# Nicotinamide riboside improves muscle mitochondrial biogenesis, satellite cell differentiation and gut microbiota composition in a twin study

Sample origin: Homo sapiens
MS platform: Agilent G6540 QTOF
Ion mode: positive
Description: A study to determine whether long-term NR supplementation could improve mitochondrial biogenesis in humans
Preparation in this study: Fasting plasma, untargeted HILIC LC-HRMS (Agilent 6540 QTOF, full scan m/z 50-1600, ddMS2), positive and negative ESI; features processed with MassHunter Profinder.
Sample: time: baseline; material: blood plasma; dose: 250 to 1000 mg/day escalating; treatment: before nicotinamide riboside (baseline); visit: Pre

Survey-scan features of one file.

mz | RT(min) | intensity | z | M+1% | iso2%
772.583 | 0.98 | 5.7e2 | - | - | -
547.400 | 0.98 | 5.1e2 | - | - | -
319.283 | 0.98 | 5.1e2 | - | - | -
262.251 | 0.98 | 4.6e2 | - | - | -
308.295 | 0.99 | 2.1e3 | - | - | -
199.108 | 0.99 | 1.7e3 | - | - | -
384.347 | 0.99 | 1.5e3 | - | - | -
199.976 | 0.99 | 1.4e3 | - | - | -
114.056 | 0.99 | 9.4e2 | - | - | -
751.572 | 0.99 | 5.1e2 | - | - | -
347.314 | 0.99 | 4.4e2 | - | - | -
354.338 | 0.99 | 4.1e2 | - | - | -
116.070 | 1.00 | 1.8e3 | - | - | -
227.173 | 1.00 | 1.1e3 | - | - | -
743.606 | 1.00 | 1.1e3 | 1 | 57 | -
141.113 | 1.00 | 1.0e3 | - | - | -
820.489 | 1.00 | 1.0e3 | 1 | 73 | -
819.484 | 1.00 | 8.1e2 | - | - | -
144.138 | 1.00 | 6.7e2 | - | - | -
813.617 | 1.00 | 5.5e2 | - | - | -
856.457 | 1.00 | 5.2e2 | - | - | -
854.451 | 1.00 | 5.0e2 | - | - | -
846.536 | 1.00 | 4.8e2 | - | - | -
585.475 | 1.00 | 4.4e2 | - | - | -
366.373 | 1.00 | 4.4e2 | - | - | -
410.290 | 1.01 | 1.1e3 | - | - | -
240.233 | 1.01 | 1.0e3 | - | - | -
601.474 | 1.01 | 7.1e2 | - | - | -
195.149 | 1.01 | 6.2e2 | - | - | -
725.557 | 1.02 | 1.6e3 | 1 | 49 | -
828.435 | 1.02 | 1.3e3 | - | - | -
308.185 | 1.02 | 8.1e2 | - | - | -
131.930 | 1.02 | 6.7e2 | - | - | -
830.437 | 1.02 | 6.6e2 | - | - | -
741.587 | 1.02 | 4.3e2 | - | - | -
384.275 | 1.03 | 2.0e3 | 1 | 34 | -
219.989 | 1.03 | 1.3e3 | - | - | -
731.038 | 1.03 | 1.0e3 | - | - | -
193.959 | 1.03 | 6.0e2 | - | - | -
315.976 | 1.03 | 5.4e2 | - | - | -
573.850 | 1.04 | 1.7e3 | - | - | -
792.461 | 1.04 | 1.7e3 | - | - | -
791.453 | 1.04 | 1.5e3 | - | - | -
741.529 | 1.04 | 1.4e3 | 1 | 56 | -
802.488 | 1.04 | 1.3e3 | 1 | 82 | -
826.425 | 1.04 | 7.1e2 | - | - | -
818.481 | 1.04 | 6.4e2 | - | - | -
708.496 | 1.04 | 6.3e2 | - | - | -
743.540 | 1.04 | 6.3e2 | - | - | -
790.447 | 1.04 | 6.1e2 | - | - | -
723.541 | 1.04 | 6.1e2 | - | - | -
1405.125 | 1.04 | 4.8e2 | 1 | 136 | -
791.458 | 1.05 | 1.6e3 | - | - | -
399.766 | 1.05 | 1.4e3 | - | - | -
160.964 | 1.05 | 1.2e3 | - | - | -
699.545 | 1.05 | 1.1e3 | 1 | 61 | -
729.527 | 1.05 | 9.7e2 | 2 | 109 | -
378.242 | 1.05 | 8.9e2 | - | - | -
739.516 | 1.05 | 8.2e2 | 1 | 66 | -
779.535 | 1.05 | 8.2e2 | - | - | -
102.066 | 1.05 | 7.0e2 | - | - | -
728.518 | 1.05 | 6.5e2 | - | - | -
265.995 | 1.05 | 6.2e2 | - | - | -
275.012 | 1.05 | 5.3e2 | - | - | -
181.170 | 1.05 | 4.1e2 | - | - | -
687.543 | 1.06 | 1.8e3 | 1 | 54 | -
172.957 | 1.06 | 1.8e3 | - | - | -
730.533 | 1.06 | 1.6e3 | - | - | -
191.963 | 1.06 | 9.2e2 | - | - | -
125.000 | 1.06 | 7.3e2 | - | - | -
800.479 | 1.06 | 6.4e2 | - | - | -
804.502 | 1.06 | 6.0e2 | - | - | -
283.244 | 1.06 | 4.8e2 | - | - | -
119.089 | 1.06 | 4.4e2 | - | - | -
201.991 | 1.07 | 1.7e3 | - | - | -
707.490 | 1.07 | 9.0e2 | - | - | -
210.160 | 1.07 | 7.1e2 | - | - | -
391.345 | 1.07 | 6.8e2 | - | - | -
193.098 | 1.07 | 6.2e2 | - | - | -
113.107 | 1.07 | 5.5e2 | - | - | -
322.286 | 1.07 | 4.9e2 | - | - | -
205.963 | 1.07 | 4.3e2 | - | - | -
382.259 | 1.08 | 1.0e3 | - | - | -
251.186 | 1.08 | 9.3e2 | - | - | -
790.457 | 1.08 | 7.2e2 | - | - | -
248.168 | 1.09 | 1.2e3 | - | - | -
765.436 | 1.09 | 9.9e2 | 1 | 56 | 41
257.223 | 1.09 | 6.3e2 | - | - | -
309.297 | 1.09 | 5.6e2 | - | - | -
157.170 | 1.09 | 4.8e2 | - | - | -
697.525 | 1.09 | 4.4e2 | - | - | -
713.495 | 1.09 | 4.1e2 | - | - | -
513.817 | 1.10 | 1.6e3 | 1 | 24 | -
661.527 | 1.10 | 1.6e3 | 1 | 45 | 18
156.113 | 1.10 | 6.0e2 | - | - | -
488.279 | 1.10 | 5.9e2 | - | - | -
800.406 | 1.10 | 5.5e2 | - | - | -
381.341 | 1.10 | 5.2e2 | - | - | -
133.927 | 1.10 | 4.5e2 | - | - | -
280.237 | 1.10 | 4.3e2 | - | - | -
137.115 | 1.10 | 4.1e2 | - | - | -
764.429 | 1.10 | 4.0e2 | - | - | -
494.359 | 1.11 | 2.1e3 | 1 | 27 | -
377.185 | 1.11 | 1.0e3 | - | - | -
148.112 | 1.11 | 4.9e2 | - | - | -
504.237 | 1.11 | 4.6e2 | - | - | -
330.227 | 1.12 | 1.1e3 | - | - | -
285.299 | 1.12 | 9.3e2 | - | - | -
322.283 | 1.12 | 7.7e2 | - | - | -
213.196 | 1.12 | 5.8e2 | - | - | -
109.076 | 1.12 | 5.7e2 | - | - | -
665.457 | 1.12 | 4.9e2 | - | - | -
279.161 | 1.12 | 4.2e2 | - | - | -
132.102 | 1.13 | 1.8e3 | - | - | -
659.513 | 1.13 | 7.3e2 | - | - | -
454.374 | 1.13 | 4.6e2 | - | - | -
472.301 | 1.13 | 4.3e2 | - | - | -
452.357 | 1.13 | 4.1e2 | - | - | -
196.146 | 1.13 | 4.1e2 | - | - | -
272.186 | 1.14 | 1.8e3 | - | - | -
243.289 | 1.14 | 1.1e3 | - | - | -
644.495 | 1.14 | 7.5e2 | - | - | -
398.374 | 1.14 | 7.5e2 | - | - | -
340.353 | 1.14 | 7.1e2 | - | - | -
316.319 | 1.14 | 6.3e2 | - | - | -
333.301 | 1.14 | 6.2e2 | - | - | -
365.344 | 1.14 | 5.8e2 | - | - | -
117.102 | 1.14 | 4.4e2 | - | - | -
645.497 | 1.15 | 1.3e3 | 1 | 39 | -
226.179 | 1.15 | 1.0e3 | - | - | -
199.181 | 1.15 | 7.0e2 | - | - | -
378.325 | 1.15 | 6.5e2 | - | - | -
283.175 | 1.15 | 5.4e2 | - | - | -
178.158 | 1.15 | 4.3e2 | - | - | -
512.416 | 1.16 | 2.1e3 | 1 | 38 | -
142.122 | 1.16 | 6.6e2 | - | - | -
391.341 | 1.16 | 6.4e2 | - | - | -
201.104 | 1.16 | 5.8e2 | - | - | -
59.060 | 1.16 | 5.7e2 | - | - | -
408.330 | 1.16 | 5.4e2 | - | - | -
315.264 | 1.16 | 5.2e2 | - | - | -
538.539 | 1.16 | 4.8e2 | - | - | -
251.154 | 1.16 | 4.8e2 | - | - | -
100.075 | 1.17 | 1.1e3 | - | - | -
585.375 | 1.17 | 8.0e2 | - | - | -
90.935 | 1.17 | 7.0e2 | - | - | -
615.487 | 1.17 | 6.9e2 | - | - | -
256.174 | 1.17 | 5.4e2 | - | - | -
229.200 | 1.17 | 5.0e2 | - | - | -
136.051 | 1.17 | 4.8e2 | - | - | -
90.903 | 1.17 | 4.2e2 | - | - | -
302.197 | 1.18 | 1.9e3 | - | - | -
105.953 | 1.18 | 1.6e3 | - | - | -
550.387 | 1.18 | 1.3e3 | - | - | -
619.480 | 1.18 | 1.1e3 | 1 | 52 | -
199.128 | 1.18 | 8.7e2 | - | - | -
242.223 | 1.18 | 7.6e2 | - | - | -
300.202 | 1.18 | 7.3e2 | - | - | -
328.211 | 1.18 | 7.2e2 | - | - | -
100.112 | 1.18 | 6.7e2 | - | - | -
64.016 | 1.18 | 6.5e2 | - | - | -
116.107 | 1.18 | 6.0e2 | - | - | -
385.349 | 1.18 | 5.8e2 | - | - | -
213.139 | 1.18 | 5.7e2 | - | - | -
171.149 | 1.18 | 5.7e2 | - | - | -
185.127 | 1.18 | 5.2e2 | - | - | -
364.307 | 1.18 | 4.5e2 | - | - | -
72.044 | 1.18 | 4.3e2 | - | - | -
184.985 | 1.18 | 4.3e2 | - | - | -
193.142 | 1.19 | 8.6e2 | - | - | -
557.445 | 1.19 | 6.9e2 | - | - | -
608.463 | 1.19 | 6.1e2 | - | - | -
538.388 | 1.19 | 4.8e2 | - | - | -
226.160 | 1.20 | 1.6e3 | - | - | -
604.385 | 1.20 | 1.2e3 | 1 | 51 | -
606.449 | 1.20 | 7.9e2 | - | - | -
122.081 | 1.20 | 7.9e2 | - | - | -
174.954 | 1.20 | 7.5e2 | - | - | -
289.291 | 1.20 | 5.9e2 | - | - | -
633.228 | 1.20 | 5.2e2 | - | - | -
214.182 | 1.20 | 5.0e2 | - | - | -
358.091 | 1.20 | 4.2e2 | - | - | -
402.284 | 1.21 | 9.0e2 | - | - | -
168.123 | 1.21 | 8.5e2 | - | - | -
128.110 | 1.21 | 8.0e2 | - | - | -
316.322 | 1.21 | 7.1e2 | - | - | -
494.810 | 1.21 | 6.9e2 | - | - | -
153.137 | 1.21 | 5.0e2 | - | - | -
624.294 | 1.22 | 1.1e3 | 1 | 35 | -
623.287 | 1.22 | 9.5e2 | - | - | -
562.329 | 1.22 | 8.6e2 | - | - | -
174.148 | 1.22 | 7.3e2 | - | - | -
195.149 | 1.22 | 6.4e2 | - | - | -
634.230 | 1.22 | 5.9e2 | - | - | -
428.382 | 1.22 | 5.7e2 | - | - | -
319.284 | 1.22 | 5.6e2 | - | - | -
396.354 | 1.22 | 5.6e2 | - | - | -
79.990 | 1.22 | 5.3e2 | - | - | -
243.208 | 1.22 | 5.0e2 | - | - | -
185.164 | 1.22 | 4.7e2 | - | - | -
